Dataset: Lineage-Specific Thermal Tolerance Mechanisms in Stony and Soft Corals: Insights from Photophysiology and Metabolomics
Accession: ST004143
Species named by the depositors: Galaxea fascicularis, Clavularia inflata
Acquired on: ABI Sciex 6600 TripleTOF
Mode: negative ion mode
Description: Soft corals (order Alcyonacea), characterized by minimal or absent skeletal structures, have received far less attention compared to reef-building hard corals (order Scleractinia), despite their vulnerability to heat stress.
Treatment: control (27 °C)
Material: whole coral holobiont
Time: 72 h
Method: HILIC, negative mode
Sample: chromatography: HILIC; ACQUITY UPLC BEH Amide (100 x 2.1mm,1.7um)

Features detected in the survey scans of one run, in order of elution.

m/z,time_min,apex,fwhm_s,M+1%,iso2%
925.590,0.67,6.6e3,3,-,-
460.121,0.67,6.3e3,5,-,-
424.135,0.67,5.9e3,6,-,-
265.068,0.67,5.2e3,4,-,-
699.356,0.67,5.2e3,6,-,-
805.606,0.67,4.2e3,4,-,-
864.574,0.68,3.9e4,4,-,-
810.642,0.68,3.6e4,5,52,-
868.604,0.68,3.4e4,4,51,-
840.576,0.68,3.3e4,5,57,-
866.585,0.68,3.1e4,5,-,-
842.589,0.68,3.0e4,5,-,-
794.593,0.68,2.8e4,4,-,-
804.560,0.68,2.6e4,5,-,-
796.626,0.68,2.2e4,5,46,-
870.615,0.68,2.2e4,4,-,-
780.587,0.68,2.1e4,6,41,-
754.574,0.68,2.1e4,5,34,-
808.626,0.68,2.0e4,5,56,-
766.563,0.68,1.9e4,3,-,-
939.611,0.68,1.6e4,3,55,-
764.541,0.68,1.6e4,4,-,-
793.581,0.68,1.5e4,4,-,-
798.562,0.68,1.5e4,5,60,-
681.485,0.68,1.5e4,4,49,-
845.604,0.68,1.4e4,7,-,-
896.635,0.68,1.4e4,5,50,-
792.562,0.68,1.3e4,5,-,-
882.654,0.68,1.2e4,4,58,-
707.499,0.68,1.2e4,3,50,-
879.623,0.68,1.1e4,3,-,-
938.645,0.68,1.1e4,4,-,-
880.630,0.68,1.0e4,5,-,-
817.580,0.68,9.6e3,3,-,-
821.607,0.68,8.2e3,3,-,-
438.149,0.68,7.7e3,6,-,-
734.509,0.68,6.7e3,3,-,-
807.568,0.68,6.4e3,4,-,-
374.959,0.68,5.9e3,3,-,-
487.181,0.68,5.3e3,4,-,-
762.528,0.68,5.2e3,3,-,-
313.146,0.68,4.9e3,3,-,-
323.085,0.68,4.1e3,5,-,-
802.552,0.69,3.2e4,6,52,40
910.614,0.69,3.1e4,5,-,-
726.547,0.69,2.5e4,6,41,-
838.563,0.69,2.1e4,6,49,-
398.119,0.69,2.1e4,3,-,-
800.540,0.69,2.0e4,5,50,-
76.970,0.69,1.6e4,5,-,-
814.567,0.69,1.6e4,4,-,-
833.582,0.69,1.5e4,5,-,-
238.047,0.69,1.1e4,7,-,-
71.014,0.69,7.5e3,9,-,-
241.047,0.69,7.5e3,3,-,-
202.071,0.69,7.3e3,7,-,-
587.216,0.69,7.3e3,3,-,-
523.255,0.69,5.1e3,7,-,-
290.114,0.69,4.6e3,4,-,-
248.060,0.69,4.2e3,4,-,-
273.028,0.69,4.2e3,3,-,-
171.012,0.70,1.6e4,3,-,-
712.535,0.70,1.3e4,6,-,-
806.579,0.70,7.7e3,3,-,-
649.234,0.70,6.7e3,3,-,-
114.020,0.70,4.0e3,7,-,-
219.175,0.70,3.6e3,8,-,-
137.024,0.72,1.7e4,4,-,-
220.876,0.72,1.1e4,3,-,-
574.283,0.72,9.2e3,7,-,-
135.944,0.72,7.1e3,7,-,-
815.541,0.72,6.6e3,7,-,-
141.046,0.72,4.7e3,7,-,-
464.359,0.72,4.3e3,3,-,-
266.103,0.72,4.1e3,3,-,-
822.529,0.73,3.5e4,3,-,-
460.280,0.73,2.4e4,3,27,-
297.137,0.73,2.1e4,4,-,-
280.057,0.73,1.9e4,3,-,-
439.356,0.73,1.6e4,5,30,-
298.092,0.73,1.4e4,5,-,-
322.070,0.73,1.4e4,7,-,-
349.088,0.73,1.2e4,5,-,-
653.464,0.73,1.2e4,3,-,-
668.226,0.73,1.0e4,3,-,-
435.324,0.73,9.0e3,5,-,-
310.128,0.73,8.8e3,6,-,-
437.340,0.73,8.4e3,5,-,-
468.390,0.73,8.2e3,5,-,-
572.270,0.73,8.1e3,8,-,-
182.028,0.73,7.3e3,3,-,-
281.075,0.73,7.0e3,5,-,-
289.083,0.73,6.9e3,10,-,-
339.119,0.73,5.4e3,4,-,-
549.264,0.73,4.1e3,7,-,-
462.133,0.73,4.1e3,5,-,-
621.268,0.73,3.8e3,4,-,-
120.009,0.74,3.8e4,4,-,-
836.544,0.74,3.7e4,3,44,-
152.035,0.74,2.9e4,5,-,-
432.250,0.74,2.8e4,4,26,-
644.454,0.74,2.5e4,2,-,-
171.065,0.74,2.4e4,3,-,-
348.119,0.74,2.4e4,4,-,-
547.260,0.74,1.7e4,9,-,-
257.066,0.74,1.3e4,10,-,-
545.250,0.74,1.2e4,7,-,-
139.040,0.74,1.0e4,4,-,-
142.026,0.74,1.0e4,3,-,-
141.018,0.74,9.9e3,4,-,-
236.023,0.74,8.0e3,3,-,-
177.066,0.74,7.9e3,3,-,-
463.130,0.74,7.0e3,5,-,-
87.008,0.74,6.7e3,9,-,-
994.534,0.74,6.5e3,3,-,-
993.534,0.74,5.8e3,4,-,-
233.154,0.74,5.7e3,11,-,-
196.026,0.74,5.4e3,3,-,-
324.069,0.74,5.4e3,6,-,-
168.030,0.74,4.3e3,4,-,-
414.290,0.74,4.1e3,3,-,-
212.056,0.75,3.7e4,3,18,-
240.050,0.75,1.4e4,12,-,-
188.080,0.75,1.2e4,5,-,-
383.294,0.75,1.2e4,4,-,-
185.045,0.75,1.0e4,7,-,-
157.123,0.75,9.3e3,9,-,-
150.055,0.75,5.9e3,3,-,-
332.172,0.75,5.8e3,3,-,-
206.045,0.75,5.2e3,5,-,-
140.035,0.75,5.1e3,7,-,-
171.139,0.75,5.1e3,7,-,-
155.035,0.75,4.0e3,9,-,-
520.327,0.76,2.7e4,3,38,-
206.021,0.76,2.3e4,7,-,-
524.275,0.76,2.2e4,7,43,-
113.024,0.76,1.9e4,10,-,-
407.294,0.76,1.7e4,3,-,-
125.024,0.76,1.5e4,13,-,-
248.019,0.76,1.4e4,6,-,-
241.001,0.76,1.3e4,4,-,-
291.162,0.76,1.2e4,3,-,-
114.936,0.76,1.1e4,9,-,-
258.046,0.76,1.1e4,4,-,-
169.014,0.76,1.0e4,7,-,-
233.041,0.76,9.0e3,6,-,-
266.150,0.76,8.4e3,10,-,-
261.007,0.76,7.8e3,9,-,-
290.088,0.76,7.4e3,5,-,-
208.020,0.76,6.9e3,8,-,-
359.294,0.76,6.9e3,3,-,-
205.018,0.76,6.8e3,4,-,-
355.264,0.76,6.3e3,3,-,-
274.039,0.76,6.2e3,8,-,-
221.060,0.76,6.1e3,7,-,-
245.058,0.76,5.6e3,5,-,-
524.182,0.76,5.5e3,6,-,-
280.996,0.76,5.5e3,5,-,-
227.066,0.76,5.3e3,5,-,-
121.029,0.76,5.3e3,7,-,-
174.059,0.76,5.1e3,3,-,-
686.501,0.76,5.0e3,3,-,-
263.066,0.76,4.8e3,3,-,-
150.019,0.76,4.2e3,7,-,-
198.040,0.76,4.0e3,9,-,-
385.123,0.76,3.6e3,5,-,-
125.929,0.76,3.6e3,10,-,-
203.081,0.76,3.5e3,4,-,-
160.040,0.76,3.3e3,4,-,-
204.030,0.76,3.3e3,3,-,-
417.106,0.77,3.8e4,4,17,35
226.025,0.77,2.8e4,7,-,-
184.061,0.77,2.0e4,3,-,-
630.439,0.77,1.9e4,3,37,-
502.314,0.77,1.9e4,4,27,-
337.310,0.77,1.7e4,4,-,-
308.124,0.77,1.5e4,3,-,-
225.031,0.77,1.5e4,4,-,-
330.216,0.77,1.5e4,4,-,-
215.055,0.77,1.4e4,5,-,-
335.292,0.77,1.2e4,3,-,-
357.278,0.77,9.4e3,3,-,-
332.086,0.77,8.9e3,5,-,-
175.007,0.77,8.4e3,6,-,-
99.925,0.77,8.2e3,9,-,-
266.068,0.77,8.0e3,9,-,-
182.045,0.77,7.9e3,4,-,-
201.040,0.77,7.3e3,3,-,-
355.071,0.77,7.2e3,6,-,-
344.161,0.77,6.8e3,4,-,-
262.071,0.77,6.2e3,9,-,-
119.976,0.77,5.7e3,7,-,-
363.104,0.77,5.1e3,5,-,-
256.997,0.77,4.9e3,5,-,-
267.144,0.77,4.8e3,6,-,-
176.035,0.77,4.7e3,9,-,-
428.246,0.78,3.4e4,3,-,-
476.277,0.78,3.2e4,5,20,-
274.092,0.78,2.4e4,3,-,-
604.422,0.78,2.2e4,3,-,-
265.109,0.78,8.0e3,15,-,-
312.002,0.78,5.9e3,4,-,-
302.272,0.79,3.0e4,3,-,-
248.140,0.79,1.9e4,4,-,-
228.034,0.79,1.6e4,4,-,-
293.248,0.79,1.2e4,3,-,-
442.257,0.79,1.0e4,5,-,-
293.112,0.79,9.0e3,3,-,-
205.195,0.79,8.4e3,3,-,-
315.231,0.79,4.3e3,3,-,-
280.360,0.80,9.7e3,3,-,-
229.037,0.80,8.5e3,4,-,-
300.265,0.80,8.1e3,3,-,-
440.245,0.80,7.0e3,3,-,-
248.187,0.80,5.7e3,8,-,-
343.158,0.81,3.8e4,10,-,-
393.143,0.81,3.6e4,3,-,-
267.233,0.81,2.6e4,3,-,-
507.078,0.81,1.6e4,3,-,-
505.080,0.81,1.6e4,3,-,-
267.097,0.81,1.6e4,4,-,-
269.246,0.81,1.4e4,3,-,-
276.126,0.81,8.6e3,5,-,-
296.077,0.81,8.5e3,4,-,-
338.055,0.81,8.4e3,12,-,-
142.050,0.81,8.2e3,5,-,-
581.208,0.81,7.5e3,3,-,-
221.057,0.81,4.3e3,4,-,-
241.216,0.82,3.1e4,2,-,-
406.262,0.82,3.1e4,5,22,-
335.994,0.82,2.9e4,2,-,-
234.124,0.82,2.3e4,7,-,-
333.993,0.82,1.9e4,3,-,-
330.109,0.82,1.7e4,6,25,-
252.418,0.82,1.7e4,3,-,-
254.427,0.82,1.5e4,3,-,-
475.037,0.82,1.4e4,5,-,-
446.038,0.82,1.1e4,4,-,-
185.012,0.82,1.1e4,13,-,-
363.048,0.82,9.9e3,15,-,-
459.076,0.82,9.4e3,7,-,-
444.042,0.82,9.3e3,5,-,-
344.087,0.82,8.9e3,9,-,-
161.071,0.82,8.6e3,6,-,-
207.113,0.82,8.4e3,6,-,-
293.136,0.82,7.5e3,5,-,-
188.082,0.82,6.4e3,6,-,-
403.033,0.82,4.1e3,6,-,-
169.849,0.82,3.2e3,8,-,-
332.038,0.83,1.5e4,4,-,-
457.080,0.83,1.4e4,5,-,-
647.233,0.83,1.0e4,3,-,-
332.161,0.83,9.2e3,6,-,-
649.228,0.83,9.1e3,3,-,-
228.077,0.83,3.8e3,6,-,-
443.107,0.83,3.6e3,3,-,-
445.030,0.83,3.4e3,7,-,-
390.093,0.83,3.0e3,5,-,-
855.521,0.84,3.5e4,2,-,-
855.447,0.84,3.5e4,3,-,-
832.472,0.84,3.1e4,2,65,-
767.470,0.84,2.8e4,3,-,-
804.443,0.84,1.7e4,3,-,-
344.230,0.84,1.4e4,4,-,-
655.445,0.84,1.1e4,4,44,-
371.060,0.84,8.2e3,4,-,-
373.057,0.84,7.7e3,3,-,-
539.006,0.84,7.4e3,3,-,-
377.015,0.86,2.7e4,3,-,-
375.018,0.86,2.6e4,3,-,-
338.006,0.86,2.5e4,3,-,-
336.007,0.86,2.4e4,3,-,-
806.464,0.86,2.4e4,3,-,-
349.237,0.86,1.8e4,3,-,-
511.290,0.86,1.7e4,3,-,-
343.048,0.86,8.9e3,3,-,-
537.009,0.86,6.7e3,4,-,-
261.124,0.86,6.4e3,3,-,-
175.149,0.86,3.5e3,3,-,-
392.818,0.86,3.4e3,6,-,-
306.688,0.86,3.2e3,5,-,-
273.186,0.87,3.0e4,3,-,-
443.178,0.87,2.4e4,3,-,-
445.177,0.87,2.2e4,3,-,-
390.154,0.87,1.8e4,13,-,-
366.195,0.87,1.4e4,8,-,-
778.537,0.87,1.3e4,3,53,-
905.599,0.87,1.1e4,4,-,-
627.415,0.87,1.0e4,4,33,-
243.765,0.87,8.4e3,11,-,-
792.462,0.87,4.1e3,6,-,-
241.767,0.87,3.9e3,10,-,-
140.985,0.87,3.9e3,8,-,-
222.765,0.87,3.2e3,10,-,-
903.580,0.88,6.5e3,3,-,-
80.666,0.88,4.5e3,13,-,-
776.523,0.88,3.9e3,3,-,-
81.365,0.88,3.7e3,11,-,-
224.762,0.88,2.4e3,6,-,-
589.199,0.89,3.6e4,10,-,-
877.561,0.89,2.8e4,4,52,-
493.213,0.89,2.6e4,3,29,-
408.805,0.89,9.2e3,8,-,-
238.753,0.89,7.7e3,9,-,-
406.808,0.89,5.4e3,4,-,-
1015.476,0.89,5.0e3,11,-,-
410.804,0.89,4.9e3,6,-,-
439.146,0.89,4.7e3,9,-,-
602.349,0.89,4.2e3,3,-,-
78.675,0.89,4.1e3,12,-,-
193.097,0.89,3.6e3,4,-,-
255.064,0.89,3.1e3,4,-,-
184.822,0.89,3.0e3,8,-,-
220.108,0.89,2.5e3,6,-,-
695.220,0.89,2.5e3,4,-,-
81.345,0.89,2.3e3,4,-,-
299.088,0.90,3.5e4,8,16,-
397.295,0.90,3.2e4,4,18,-
592.204,0.90,2.1e4,11,-,-
178.843,0.90,2.1e4,14,-,-
381.265,0.90,1.5e4,3,-,-
825.434,0.90,1.1e4,3,-,-
411.977,0.90,1.1e4,4,-,-
293.177,0.90,1.0e4,4,-,-
285.052,0.90,6.3e3,7,-,-
378.128,0.90,6.0e3,6,-,-
484.093,0.90,5.8e3,3,-,-
321.244,0.90,4.7e3,3,-,-
794.458,0.90,4.7e3,4,-,-
384.038,0.90,4.7e3,7,-,-
160.842,0.90,4.4e3,7,-,-
960.437,0.90,4.0e3,5,-,-
245.762,0.90,3.7e3,7,-,-
844.485,0.91,3.1e4,11,-,-
368.134,0.91,2.8e4,3,-,-
876.535,0.91,2.8e4,12,-,-
180.841,0.91,2.1e4,14,-,-
875.533,0.91,1.4e4,9,-,-
850.513,0.91,1.4e4,11,33,-
880.514,0.91,8.2e3,8,-,-
283.996,0.91,8.2e3,9,-,-
182.824,0.91,7.3e3,13,-,-
240.751,0.91,7.2e3,9,-,-
623.189,0.91,5.8e3,6,-,-
884.480,0.91,5.7e3,10,-,-
378.234,0.91,5.1e3,3,-,-
701.198,0.91,4.8e3,14,-,-
482.097,0.91,4.5e3,3,-,-
339.118,0.91,4.5e3,6,-,-
991.480,0.91,4.3e3,7,-,-
881.395,0.91,3.8e3,4,-,-
474.033,0.91,2.6e3,8,-,-
415.146,0.92,3.7e4,3,-,-
417.144,0.92,3.2e4,4,-,-
273.222,0.92,2.6e4,3,-,-
418.185,0.92,2.4e4,8,20,-
872.510,0.92,1.3e4,10,-,-
471.162,0.92,1.2e4,3,-,-
590.203,0.92,1.1e4,9,-,-
888.507,0.92,9.1e3,6,59,42
493.152,0.92,8.3e3,6,-,-
441.150,0.92,5.7e3,9,-,-
237.972,0.92,5.4e3,5,-,-
364.048,0.92,4.9e3,5,-,-
183.102,0.92,4.3e3,7,-,-
619.230,0.92,4.2e3,4,-,-
399.278,0.92,2.7e3,4,-,-
411.236,0.93,2.1e4,4,17,-
474.135,0.93,1.7e4,5,-,-
271.206,0.93,1.5e4,3,-,-
886.491,0.93,9.0e3,8,50,-
747.369,0.93,8.4e3,3,-,-
860.476,0.93,6.7e3,13,-,-
937.515,0.93,6.3e3,4,-,-
305.139,0.93,3.9e3,10,-,-
286.959,0.93,3.5e3,8,-,-
79.361,0.93,3.5e3,11,-,-
444.176,0.93,3.0e3,5,-,-
219.175,0.93,2.4e3,5,-,-
447.116,0.94,3.1e4,5,15,39
849.502,0.94,2.9e4,9,-,-
874.526,0.94,2.7e4,11,-,-
1039.482,0.94,2.3e4,13,-,-
845.490,0.94,1.9e4,6,-,-
206.990,0.94,1.9e4,13,-,-
1012.465,0.94,1.0e4,13,-,-
293.138,0.94,7.6e3,8,-,-
474.211,0.94,6.5e3,12,-,-
323.106,0.94,6.1e3,6,-,-
822.496,0.94,5.1e3,7,-,-
265.180,0.94,5.0e3,7,-,-
381.093,0.94,4.9e3,8,-,-
239.970,0.94,4.5e3,6,-,-
595.129,0.94,4.1e3,8,-,-
489.505,0.94,3.8e3,4,-,-
362.049,0.94,3.7e3,4,-,-
446.034,0.94,2.6e3,3,-,-
169.087,0.94,2.2e3,3,-,-
273.087,0.95,3.2e4,5,-,-
322.111,0.95,2.3e4,33,-,-
